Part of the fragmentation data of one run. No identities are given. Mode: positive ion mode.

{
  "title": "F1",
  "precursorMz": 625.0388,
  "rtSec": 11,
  "peak_mz": [477.9894, 540.0059, 558.0163, 622.0292, 623.0319],
  "relInt": [4, 10, 4, 100, 18]
}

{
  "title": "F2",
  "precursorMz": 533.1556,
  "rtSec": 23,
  "peak_mz": [145.0499, 149.0300, 155.0256, 182.0342, 191.0396, 200.0448, 209.0500, 219.0167, 249.0240, 261.0302, 272.0653, 277.0019, 279.0413, 281.0719, 321.0490, 362.0998, 399.0829, 441.0923],
  "relInt": [21, 7, 10, 23, 69, 100, 36, 10, 11, 18, 26, 20, 26, 87, 15, 37, 18, 12]
}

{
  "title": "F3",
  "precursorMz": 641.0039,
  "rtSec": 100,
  "peak_mz": [602.0165],
  "relInt": [100]
}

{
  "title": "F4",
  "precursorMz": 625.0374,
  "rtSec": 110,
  "peak_mz": [477.9893, 540.0059, 558.0158, 622.0291, 623.0321],
  "relInt": [4, 11, 4, 100, 18]
}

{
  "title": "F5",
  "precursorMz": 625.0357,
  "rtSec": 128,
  "peak_mz": [477.9894, 540.0066, 558.0156, 622.0291, 623.0319],
  "relInt": [4, 11, 4, 100, 18]
}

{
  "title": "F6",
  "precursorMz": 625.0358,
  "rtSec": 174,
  "peak_mz": [477.9896, 540.0063, 558.0169, 622.0292, 623.0318],
  "relInt": [4, 10, 4, 100, 18]
}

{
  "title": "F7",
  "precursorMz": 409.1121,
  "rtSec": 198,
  "peak_mz": [120.0792, 247.0572, 407.1873],
  "relInt": [29, 38, 100]
}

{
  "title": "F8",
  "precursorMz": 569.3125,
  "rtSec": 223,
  "peak_mz": [569.2134, 569.3152],
  "relInt": [3, 100]
}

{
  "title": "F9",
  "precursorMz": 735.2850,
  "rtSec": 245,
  "peak_mz": [203.0511, 407.2155, 433.1973, 451.2072, 452.2147, 459.1930, 493.2236, 495.1959, 511.2277, 512.2294, 529.2375, 537.1989, 555.2221, 556.2225, 573.2286, 691.2968, 692.3030, 735.2845],
  "relInt": [30, 5, 6, 20, 6, 6, 7, 11, 35, 17, 7, 5, 59, 13, 14, 26, 14, 100]
}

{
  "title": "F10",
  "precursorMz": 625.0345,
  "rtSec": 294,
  "peak_mz": [477.9887, 540.0062, 558.0168, 622.0292, 623.0322],
  "relInt": [4, 10, 4, 100, 18]
}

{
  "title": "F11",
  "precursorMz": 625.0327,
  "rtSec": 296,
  "peak_mz": [477.9888, 540.0060, 558.0161, 622.0289, 623.0317],
  "relInt": [4, 11, 4, 100, 17]
}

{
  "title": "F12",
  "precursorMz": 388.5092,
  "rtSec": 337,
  "peak_mz": [92.0487, 108.0446, 125.0578, 149.0184, 156.0099, 215.0915, 229.1085, 230.1150, 231.1229, 232.1284, 293.0742, 320.1502, 321.1485, 386.1286],
  "relInt": [7, 6, 6, 5, 14, 6, 100, 52, 42, 6, 7, 9, 6, 64]
}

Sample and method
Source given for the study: food metagenome
Acquired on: maXis
Preparation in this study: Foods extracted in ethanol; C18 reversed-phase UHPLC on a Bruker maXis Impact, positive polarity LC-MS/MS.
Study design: Untargeted LC-MS/MS metabolomics of simple and complex foods extracted in ethanol, part of a global food survey (plate 1). Samples were run at different dilutions alongside solvent blanks and standard mixes.
Sample: extract: ethanol; material: food; dose: 10x dilution; method: C18 RP-UHPLC, positive mode, maXis Impact
Dataset: FOOD Project - Plate 1
MassIVE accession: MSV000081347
